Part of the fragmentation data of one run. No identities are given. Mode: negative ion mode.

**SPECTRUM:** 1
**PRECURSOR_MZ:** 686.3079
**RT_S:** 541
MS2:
    116.9279;100
    255.2328;75
    292.9848;75
    126.9029;70
    496.2810;70
$$$$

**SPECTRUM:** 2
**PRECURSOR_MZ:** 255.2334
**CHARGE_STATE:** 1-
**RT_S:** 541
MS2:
    255.2331;100
    237.2243;1
$$$$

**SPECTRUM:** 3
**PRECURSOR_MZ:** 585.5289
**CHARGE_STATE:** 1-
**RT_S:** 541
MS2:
    255.2337;100
    256.2366;16
$$$$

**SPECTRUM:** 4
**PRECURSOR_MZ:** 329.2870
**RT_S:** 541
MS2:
    329.2884;100
    311.2749;12
    313.2594;12
$$$$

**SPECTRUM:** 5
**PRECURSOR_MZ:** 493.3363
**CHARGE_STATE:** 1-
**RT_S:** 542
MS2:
    493.3344;100
    363.1894;9
    433.2626;6
$$$$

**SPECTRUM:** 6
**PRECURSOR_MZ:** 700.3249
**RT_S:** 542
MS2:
    312.2900;100
    641.5756;76
    642.5745;45
    126.9053;42
    540.2701;28
    457.2690;24
$$$$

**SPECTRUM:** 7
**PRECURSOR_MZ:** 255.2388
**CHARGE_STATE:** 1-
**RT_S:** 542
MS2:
    255.2332;100
    255.2534;1
    255.2055;1
    255.7164;1
$$$$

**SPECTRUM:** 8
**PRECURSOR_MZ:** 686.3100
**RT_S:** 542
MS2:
    126.9067;100
    641.5685;78
    312.2880;57
    684.4659;56
$$$$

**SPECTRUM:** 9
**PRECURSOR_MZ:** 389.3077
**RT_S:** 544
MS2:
    329.2902;100
$$$$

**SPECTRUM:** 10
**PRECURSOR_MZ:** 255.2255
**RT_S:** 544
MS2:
    253.2169;100
$$$$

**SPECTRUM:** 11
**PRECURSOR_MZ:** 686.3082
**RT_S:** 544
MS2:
    126.9057;100
$$$$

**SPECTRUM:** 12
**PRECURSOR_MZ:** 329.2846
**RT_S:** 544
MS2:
    329.2893;100
    311.2803;10
    313.2581;9
    312.2739;4
    312.2816;3
    286.2804;2
$$$$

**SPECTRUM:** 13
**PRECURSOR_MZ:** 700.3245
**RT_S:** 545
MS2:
    312.2905;100
    126.9048;95
    284.9987;62
    641.5736;50
    476.2761;34
    313.2926;32
    456.2726;24
    642.5782;23
    580.2830;22
$$$$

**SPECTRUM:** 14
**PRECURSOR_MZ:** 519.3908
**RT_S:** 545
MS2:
    473.3827;100
$$$$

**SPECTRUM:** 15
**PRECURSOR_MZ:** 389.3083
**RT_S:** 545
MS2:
    329.2884;100
$$$$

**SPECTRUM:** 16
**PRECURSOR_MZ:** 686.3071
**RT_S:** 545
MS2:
    126.9046;100
    641.5716;67
    476.2734;61
    313.2956;52
$$$$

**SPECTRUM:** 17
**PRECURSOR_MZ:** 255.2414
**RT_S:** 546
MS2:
    126.9045;100
$$$$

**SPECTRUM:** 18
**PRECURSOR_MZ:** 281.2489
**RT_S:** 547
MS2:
    281.2503;100
    184.7620;8
$$$$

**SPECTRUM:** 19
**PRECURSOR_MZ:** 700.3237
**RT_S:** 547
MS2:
    312.2925;100
    641.5734;89
    126.9042;68
    313.2950;54
    516.2890;29
    264.9924;18
    305.0023;17
$$$$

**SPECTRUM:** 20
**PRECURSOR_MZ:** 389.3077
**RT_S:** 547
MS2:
    329.2829;100
$$$$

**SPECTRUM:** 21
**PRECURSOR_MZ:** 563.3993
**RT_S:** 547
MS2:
    229.1797;100
    333.2118;52
    230.1844;49
    243.1973;36
    563.3992;33
    256.2347;16
    391.6743;15
$$$$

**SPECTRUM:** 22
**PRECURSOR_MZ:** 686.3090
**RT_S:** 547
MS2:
    126.9044;100
    641.5770;71
    312.2898;44
$$$$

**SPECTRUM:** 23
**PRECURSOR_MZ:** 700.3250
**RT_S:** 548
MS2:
    312.2928;100
    126.9048;41
    641.5755;38
    476.2744;23
    496.2730;22
    313.2757;15
    477.2782;15
    113.0246;11
    236.1075;10
$$$$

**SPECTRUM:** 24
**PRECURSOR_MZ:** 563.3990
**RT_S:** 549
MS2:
    229.1808;100
    243.1979;58
    255.2311;25
    563.4019;15
    333.2106;14
    244.2005;12
    230.1867;10
    281.2482;9
    334.2162;9
$$$$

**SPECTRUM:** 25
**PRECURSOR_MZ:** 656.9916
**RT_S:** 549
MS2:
    126.9050;100
    196.8387;3
    112.0879;2
$$$$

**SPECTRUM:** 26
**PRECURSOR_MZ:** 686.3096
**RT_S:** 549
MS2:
    126.9049;100
    312.2883;39
    641.5687;32
$$$$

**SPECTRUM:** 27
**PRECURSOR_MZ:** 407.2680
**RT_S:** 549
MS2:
    389.2560;100
    390.2561;54
    407.2632;30
    391.2354;9
$$$$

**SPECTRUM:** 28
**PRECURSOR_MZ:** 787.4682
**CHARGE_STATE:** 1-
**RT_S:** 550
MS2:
    787.4661;100
    126.9053;19
    757.3785;9
    785.4554;7
$$$$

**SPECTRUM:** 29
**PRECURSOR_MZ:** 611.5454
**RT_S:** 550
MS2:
    281.2489;100
    282.2516;15
    533.3483;4
    126.9042;2
$$$$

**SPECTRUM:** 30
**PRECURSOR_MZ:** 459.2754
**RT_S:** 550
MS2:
    356.2717;100
$$$$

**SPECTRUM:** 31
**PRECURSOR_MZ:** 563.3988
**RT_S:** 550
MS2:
    243.1980;100
    229.1807;56
    281.2505;40
    126.9055;32
    563.4011;30
    244.1989;19
    333.2060;14
    267.2226;11
    365.1634;11
    255.2338;10
    319.1971;10
$$$$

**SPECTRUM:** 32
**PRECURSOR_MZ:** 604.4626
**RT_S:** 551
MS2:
    126.9065;100
    604.4617;91
    535.5191;25
$$$$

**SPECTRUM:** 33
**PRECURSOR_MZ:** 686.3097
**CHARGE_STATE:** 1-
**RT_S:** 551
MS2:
    126.9054;100
    281.2519;29
    642.5712;26
    641.5847;26
$$$$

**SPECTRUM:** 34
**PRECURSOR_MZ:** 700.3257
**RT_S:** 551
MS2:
    312.2903;100
    126.9052;73
    641.5745;42
    476.2800;38
    313.2955;27
    496.2810;19
    642.5826;16
    284.9982;15
    516.2892;14
$$$$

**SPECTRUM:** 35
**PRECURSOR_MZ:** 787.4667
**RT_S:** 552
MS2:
    787.4657;100
    126.9045;50
$$$$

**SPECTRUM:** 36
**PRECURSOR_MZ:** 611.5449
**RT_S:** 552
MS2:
    281.2490;100
    282.2537;14
    533.3515;5
$$$$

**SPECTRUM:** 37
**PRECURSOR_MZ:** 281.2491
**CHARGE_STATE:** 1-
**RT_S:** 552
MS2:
    281.2488;100
$$$$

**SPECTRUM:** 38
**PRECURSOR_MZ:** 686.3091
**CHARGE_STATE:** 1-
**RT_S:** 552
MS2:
    126.9052;100
    312.2890;45
    642.5746;27
    112.9862;24
    313.2914;23
    168.0757;22
$$$$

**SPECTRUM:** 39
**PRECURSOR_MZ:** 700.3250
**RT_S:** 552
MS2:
    312.2924;100
    641.5720;44
    313.2948;41
    126.9036;34
    496.2842;30
    476.2773;15
    642.5784;11
    516.2888;11
    477.2815;10
    413.1869;9
    478.2846;8
$$$$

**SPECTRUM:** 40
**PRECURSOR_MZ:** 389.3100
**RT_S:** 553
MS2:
    247.5540;100
$$$$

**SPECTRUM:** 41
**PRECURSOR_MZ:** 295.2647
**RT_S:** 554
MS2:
    295.2651;100
    223.1989;15
$$$$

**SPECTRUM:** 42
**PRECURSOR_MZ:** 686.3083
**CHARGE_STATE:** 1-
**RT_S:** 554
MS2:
    312.2884;100
    641.5785;98
    126.9066;81
    642.5711;43
$$$$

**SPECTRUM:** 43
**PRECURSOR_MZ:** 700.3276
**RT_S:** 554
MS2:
    312.2903;100
    641.5705;40
    126.9052;30
    642.5777;18
    496.2806;14
    516.2908;13
    476.2780;12
    313.2947;11
    314.2967;9
    456.2710;9
$$$$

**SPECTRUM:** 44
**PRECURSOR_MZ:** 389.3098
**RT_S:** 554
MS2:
    329.2821;100
$$$$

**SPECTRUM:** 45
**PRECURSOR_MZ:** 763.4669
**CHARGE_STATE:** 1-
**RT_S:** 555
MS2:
    763.4677;100
    126.9046;9
    301.2223;4
    529.2581;3
    225.0077;3
$$$$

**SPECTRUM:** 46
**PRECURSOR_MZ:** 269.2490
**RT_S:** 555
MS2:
    269.2487;100
    269.2116;7
$$$$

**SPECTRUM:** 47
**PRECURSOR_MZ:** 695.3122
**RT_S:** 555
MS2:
    695.3121;100
    695.2798;29
$$$$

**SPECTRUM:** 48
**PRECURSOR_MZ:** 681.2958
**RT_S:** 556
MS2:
    126.9052;100
    681.2995;8
$$$$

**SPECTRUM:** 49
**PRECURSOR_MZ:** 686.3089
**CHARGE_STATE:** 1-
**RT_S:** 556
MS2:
    641.5741;100
    126.9044;97
    312.2919;84
    313.2900;55
$$$$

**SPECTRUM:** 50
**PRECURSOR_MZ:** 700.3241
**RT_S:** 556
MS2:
    312.2911;100
    126.9050;31
    313.2945;21
    641.5709;21
    496.2809;18
    642.5792;16
    516.2875;15
    476.2701;12
    456.2641;10
    564.2112;8
    642.5552;8
    456.2787;7
    426.2747;7
$$$$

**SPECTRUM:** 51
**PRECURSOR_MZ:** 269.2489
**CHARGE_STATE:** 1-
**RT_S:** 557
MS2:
    269.2479;100
    209.1917;4
$$$$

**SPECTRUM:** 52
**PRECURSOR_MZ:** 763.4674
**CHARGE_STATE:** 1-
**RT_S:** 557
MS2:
    763.4686;100
    126.9032;9
    529.2580;5
    161.0985;4
$$$$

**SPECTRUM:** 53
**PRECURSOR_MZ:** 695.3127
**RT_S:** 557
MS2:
    695.3110;100
    126.9038;72
$$$$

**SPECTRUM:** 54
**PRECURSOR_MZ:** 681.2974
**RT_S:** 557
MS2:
    126.9052;100
    681.2947;15
    227.2005;11
$$$$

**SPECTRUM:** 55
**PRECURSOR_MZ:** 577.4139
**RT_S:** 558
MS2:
    243.1967;100
    257.2140;37
    577.4177;27
    126.9042;17
    333.2107;12
    244.1994;10
    349.2045;10
    269.2513;9
    270.2517;8
$$$$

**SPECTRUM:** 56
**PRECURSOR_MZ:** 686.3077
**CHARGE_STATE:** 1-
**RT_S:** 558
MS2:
    312.2927;100
    126.9059;54
    641.5658;43
    355.2732;39
$$$$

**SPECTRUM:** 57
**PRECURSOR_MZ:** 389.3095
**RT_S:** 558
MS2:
    329.2887;100
    329.2645;60
$$$$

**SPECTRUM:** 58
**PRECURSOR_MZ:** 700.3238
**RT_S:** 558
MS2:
    312.2916;100
    641.5718;40
    313.2948;29
    126.9042;28
    642.5782;22
    496.2747;22
    517.2939;13
    456.2735;13
    476.2840;12
    476.2690;11
    477.2698;10
    540.2745;10
    305.0092;9
    516.2845;9
$$$$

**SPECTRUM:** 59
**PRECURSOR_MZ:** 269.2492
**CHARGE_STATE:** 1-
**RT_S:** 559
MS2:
    269.2499;100
$$$$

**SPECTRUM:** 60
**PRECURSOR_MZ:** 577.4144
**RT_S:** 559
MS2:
    243.1965;100
    257.2116;66
    577.4218;31
    244.1997;31
    258.2120;19
    575.4561;16
    319.1932;9
$$$$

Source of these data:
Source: Asparagopsis taxiformis
Acquired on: Bruker timsTOF
Preparation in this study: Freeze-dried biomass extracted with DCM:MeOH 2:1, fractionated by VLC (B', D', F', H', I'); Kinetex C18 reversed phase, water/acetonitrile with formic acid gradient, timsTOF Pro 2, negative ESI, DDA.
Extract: crude extract
Material: gametophyte thalli
Sampling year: 2022
Time: Fall
Sample: sample source: sample
Study: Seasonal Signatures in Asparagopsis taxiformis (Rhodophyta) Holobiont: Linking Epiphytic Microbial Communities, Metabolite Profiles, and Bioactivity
